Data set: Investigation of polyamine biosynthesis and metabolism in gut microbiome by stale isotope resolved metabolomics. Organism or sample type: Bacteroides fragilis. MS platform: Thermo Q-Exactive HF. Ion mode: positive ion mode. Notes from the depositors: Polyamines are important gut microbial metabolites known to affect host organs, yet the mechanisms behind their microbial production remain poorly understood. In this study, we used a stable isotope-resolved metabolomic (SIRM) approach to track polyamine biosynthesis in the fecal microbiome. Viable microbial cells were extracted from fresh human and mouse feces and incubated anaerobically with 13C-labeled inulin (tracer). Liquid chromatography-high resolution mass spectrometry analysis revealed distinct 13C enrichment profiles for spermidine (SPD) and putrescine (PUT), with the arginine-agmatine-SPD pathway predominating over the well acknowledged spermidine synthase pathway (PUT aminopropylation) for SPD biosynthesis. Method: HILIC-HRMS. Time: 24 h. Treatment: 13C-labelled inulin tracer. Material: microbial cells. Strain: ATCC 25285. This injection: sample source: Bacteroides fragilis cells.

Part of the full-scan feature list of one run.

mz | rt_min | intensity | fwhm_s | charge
355.368 | 7.98 | 1.1e6 | 77 | -
361.171 | 7.98 | 8.8e5 | 33 | 1
229.093 | 7.98 | 3.5e5 | 13 | -
450.160 | 7.98 | 2.9e5 | 21 | -
490.214 | 7.98 | 2.7e5 | 21 | -
229.118 | 7.99 | 2.0e6 | 47 | -
417.191 | 7.99 | 1.7e6 | 14 | 1
194.084 | 7.99 | 1.5e6 | 100 | -
144.102 | 7.99 | 1.2e6 | 20 | 1
279.159 | 7.99 | 7.2e5 | 88 | -
323.160 | 7.99 | 4.6e5 | 18 | 2
396.394 | 7.99 | 4.5e5 | 69 | -
422.250 | 7.99 | 3.1e5 | 20 | -
295.661 | 7.99 | 2.4e5 | 12 | -
130.159 | 8.00 | 1.2e6 | 34 | -
427.230 | 8.00 | 8.9e5 | 19 | 1
124.087 | 8.00 | 6.0e5 | 3 | -
389.239 | 8.00 | 2.8e5 | 37 | -
334.179 | 8.03 | 3.7e5 | 12 | 2
129.066 | 8.03 | 2.9e5 | 25 | -
313.174 | 8.04 | 3.2e6 | 17 | 2
274.187 | 8.04 | 2.2e6 | 17 | 1
133.061 | 8.05 | 9.3e5 | 23 | -
299.171 | 8.06 | 1.0e6 | 15 | -
272.134 | 8.06 | 3.9e5 | 17 | -
275.069 | 8.06 | 3.6e5 | 21 | -
193.623 | 8.08 | 7.1e5 | 18 | 2
290.171 | 8.08 | 2.8e5 | 16 | -
299.673 | 8.10 | 3.1e5 | 13 | -
417.245 | 8.10 | 2.8e5 | 17 | -
231.145 | 8.13 | 8.1e5 | 18 | -
300.166 | 8.13 | 5.2e5 | 18 | -
123.594 | 8.13 | 4.1e5 | 16 | -
310.310 | 8.14 | 5.4e5 | 63 | -
441.405 | 8.14 | 3.7e5 | 26 | 1
333.213 | 8.15 | 5.3e5 | 17 | 1
217.155 | 8.15 | 4.6e5 | 16 | 1
440.238 | 8.16 | 1.8e6 | 19 | 2
386.239 | 8.16 | 1.3e6 | 18 | 1
256.153 | 8.16 | 5.0e5 | 19 | -
272.160 | 8.16 | 3.0e5 | 19 | -
333.172 | 8.16 | 2.4e5 | 16 | 2
489.303 | 8.16 | 2.4e5 | 16 | -
385.128 | 8.17 | 2.1e6 | 16 | 1
345.224 | 8.17 | 1.4e6 | 19 | 1
334.161 | 8.17 | 4.0e5 | 30 | -
112.076 | 8.19 | 2.8e5 | 18 | -
195.123 | 8.19 | 2.6e5 | 17 | -
230.121 | 8.19 | 2.5e5 | 33 | -
211.108 | 8.20 | 6.3e5 | 17 | 1
132.102 | 8.22 | 2.2e6 | 21 | -
204.098 | 8.26 | 8.9e5 | 21 | -
641.336 | 8.27 | 3.3e5 | 18 | -
640.292 | 8.27 | 2.7e5 | 19 | -
385.195 | 8.30 | 7.0e5 | 20 | -
206.048 | 8.30 | 2.5e5 | 38 | -
74.061 | 8.34 | 5.0e5 | 6 | -
257.142 | 8.35 | 2.9e5 | 19 | -
320.145 | 8.36 | 4.8e5 | 37 | -
306.677 | 8.36 | 4.5e5 | 13 | 2
130.050 | 8.36 | 3.5e5 | 9 | -
114.066 | 8.36 | 3.4e5 | 7 | -
122.081 | 8.37 | 2.0e6 | 7 | 1
383.399 | 8.37 | 1.2e6 | 74 | -
318.129 | 8.37 | 1.1e6 | 22 | -
114.092 | 8.37 | 6.9e5 | 44 | -
214.091 | 8.37 | 5.5e5 | 69 | -
288.630 | 8.37 | 5.3e5 | 17 | -
224.113 | 8.37 | 4.8e5 | 19 | -
178.071 | 8.37 | 4.6e5 | 32 | -
341.047 | 8.37 | 4.5e5 | 21 | -
232.140 | 8.37 | 3.5e5 | 21 | -
385.697 | 8.37 | 3.0e5 | 16 | -
205.068 | 8.37 | 2.8e5 | 15 | -
167.081 | 8.38 | 2.8e6 | 16 | -
203.139 | 8.38 | 1.9e6 | 32 | -
220.064 | 8.38 | 4.1e5 | 21 | -
322.671 | 8.38 | 3.8e5 | 18 | 2
361.208 | 8.38 | 3.3e5 | 25 | -
236.150 | 8.39 | 4.8e5 | 15 | -
117.066 | 8.40 | 2.5e5 | 17 | -
443.713 | 8.41 | 2.3e6 | 20 | 2
233.113 | 8.41 | 2.0e6 | 21 | -
471.292 | 8.41 | 1.5e6 | 19 | -
166.086 | 8.44 | 1.8e6 | 10 | 1
150.058 | 8.44 | 1.0e6 | 4 | -
86.097 | 8.44 | 5.6e5 | 6 | -
548.748 | 8.44 | 3.4e5 | 16 | -
136.062 | 8.44 | 3.2e5 | 11 | -
356.371 | 8.44 | 2.9e5 | 56 | -
365.663 | 8.44 | 2.4e5 | 11 | -
321.140 | 8.47 | 2.4e5 | 17 | -
472.295 | 8.48 | 3.6e5 | 20 | -
256.165 | 8.48 | 2.6e5 | 22 | -
132.102 | 8.49 | 3.0e6 | 2 | -
331.208 | 8.49 | 3.7e5 | 19 | -
313.052 | 8.49 | 2.7e5 | 19 | -
290.134 | 8.50 | 7.8e5 | 32 | -
441.228 | 8.50 | 2.8e5 | 14 | -
543.240 | 8.51 | 2.7e5 | 18 | -
241.129 | 8.54 | 1.1e6 | 18 | 1
163.071 | 8.54 | 3.4e5 | 19 | -
304.871 | 8.54 | 2.7e5 | 8 | -
104.071 | 8.55 | 2.7e6 | 9 | -
383.203 | 8.55 | 1.1e6 | 14 | -
422.249 | 8.55 | 6.4e5 | 17 | -
374.239 | 8.55 | 3.6e5 | 55 | -
231.623 | 8.55 | 2.8e5 | 15 | -
162.076 | 8.55 | 2.7e5 | 21 | -
234.097 | 8.56 | 1.8e6 | 21 | -
440.224 | 8.56 | 1.3e6 | 14 | -
365.161 | 8.56 | 6.1e5 | 20 | -
205.118 | 8.56 | 3.3e5 | 19 | -
462.237 | 8.56 | 2.9e5 | 22 | -
120.071 | 8.57 | 8.4e5 | 20 | -
330.129 | 8.57 | 3.7e5 | 24 | -
394.698 | 8.57 | 2.6e5 | 20 | 2
294.155 | 8.57 | 2.5e5 | 10 | -
103.059 | 8.58 | 5.7e5 | 16 | -
119.990 | 8.59 | 4.7e5 | 13 | -
120.156 | 8.59 | 3.6e5 | 4 | -
384.205 | 8.63 | 2.4e6 | 18 | 2
457.399 | 8.63 | 2.1e6 | 18 | 1
303.202 | 8.63 | 8.3e5 | 18 | 1
355.197 | 8.63 | 8.2e5 | 17 | 1
468.748 | 8.63 | 5.4e5 | 20 | -
220.634 | 8.63 | 3.3e5 | 11 | -
245.124 | 8.63 | 2.4e5 | 14 | -
351.182 | 8.64 | 1.6e6 | 18 | 2
403.083 | 8.64 | 5.3e5 | 14 | -
121.063 | 8.64 | 4.6e5 | 18 | -
84.045 | 8.64 | 3.5e5 | 15 | -
389.214 | 8.64 | 3.5e5 | 14 | -
315.202 | 8.64 | 3.1e5 | 18 | -
90.055 | 8.66 | 1.4e6 | 9 | -
110.072 | 8.67 | 1.9e6 | 7 | -
119.974 | 8.67 | 3.1e5 | 8 | -
104.071 | 8.68 | 2.9e6 | 4 | -
534.259 | 8.68 | 4.9e5 | 17 | -
360.224 | 8.68 | 3.1e5 | 22 | -
503.283 | 8.68 | 2.6e5 | 13 | -
290.171 | 8.68 | 2.5e5 | 17 | -
430.193 | 8.70 | 6.1e5 | 18 | -
156.067 | 8.70 | 4.2e5 | 16 | -
285.029 | 8.70 | 4.0e5 | 20 | -
238.618 | 8.70 | 2.5e5 | 4 | -
450.255 | 8.71 | 3.5e5 | 11 | -
415.203 | 8.71 | 2.4e5 | 10 | -
547.764 | 8.72 | 6.9e5 | 14 | 2
120.071 | 8.72 | 5.7e5 | 7 | -
212.139 | 8.72 | 4.4e5 | 12 | -
207.621 | 8.72 | 3.6e5 | 10 | -
118.086 | 8.73 | 3.1e6 | 11 | -
104.071 | 8.73 | 2.9e6 | 10 | -
231.145 | 8.73 | 2.5e6 | 14 | 1
274.187 | 8.73 | 2.3e6 | 14 | 1
124.087 | 8.73 | 1.1e6 | 55 | -
390.161 | 8.73 | 4.1e5 | 16 | -
286.021 | 8.73 | 3.5e5 | 22 | -
418.704 | 8.73 | 3.2e5 | 13 | -
392.203 | 8.73 | 3.1e5 | 13 | 2
682.362 | 8.73 | 2.9e5 | 12 | -
469.250 | 8.73 | 2.8e5 | 18 | -
304.876 | 8.73 | 2.7e5 | 7 | -
236.113 | 8.73 | 2.7e5 | 23 | -
499.754 | 8.73 | 2.5e5 | 14 | -
260.171 | 8.74 | 5.6e5 | 14 | -
457.723 | 8.74 | 5.1e5 | 7 | -
418.722 | 8.74 | 4.2e5 | 16 | -
120.074 | 8.74 | 2.4e5 | 4 | -
320.166 | 8.75 | 2.5e5 | 17 | -
534.759 | 8.76 | 4.3e5 | 12 | -
372.224 | 8.78 | 1.7e6 | 17 | -
164.092 | 8.78 | 6.7e5 | 18 | -
408.233 | 8.78 | 3.7e5 | 14 | -
128.071 | 8.78 | 3.1e5 | 17 | -
278.148 | 8.78 | 2.6e5 | 14 | -
306.658 | 8.79 | 3.9e5 | 14 | -
161.092 | 8.79 | 3.2e5 | 17 | -
125.000 | 8.79 | 2.7e5 | 8 | -
113.107 | 8.79 | 2.4e5 | 22 | -
457.222 | 8.80 | 8.0e5 | 15 | -
186.616 | 8.80 | 6.3e5 | 13 | -
258.089 | 8.82 | 4.4e5 | 22 | -
622.808 | 8.82 | 2.8e5 | 8 | -
258.346 | 8.83 | 8.2e5 | 4 | -
155.967 | 8.83 | 5.1e5 | 4 | -
257.878 | 8.83 | 4.5e5 | 4 | -
192.032 | 8.83 | 2.8e5 | 24 | -
200.619 | 8.84 | 2.4e6 | 14 | 2
233.107 | 8.84 | 1.2e6 | 15 | -
156.088 | 8.84 | 4.3e5 | 6 | -
82.053 | 8.84 | 3.6e5 | 7 | -
125.000 | 8.84 | 3.2e5 | 5 | -
236.059 | 8.84 | 2.9e5 | 14 | -
156.069 | 8.85 | 1.1e6 | 11 | -
104.107 | 8.85 | 6.7e5 | 13 | -
156.086 | 8.85 | 5.3e5 | 18 | -
221.624 | 8.85 | 5.1e5 | 8 | -
302.158 | 8.85 | 4.7e5 | 14 | -
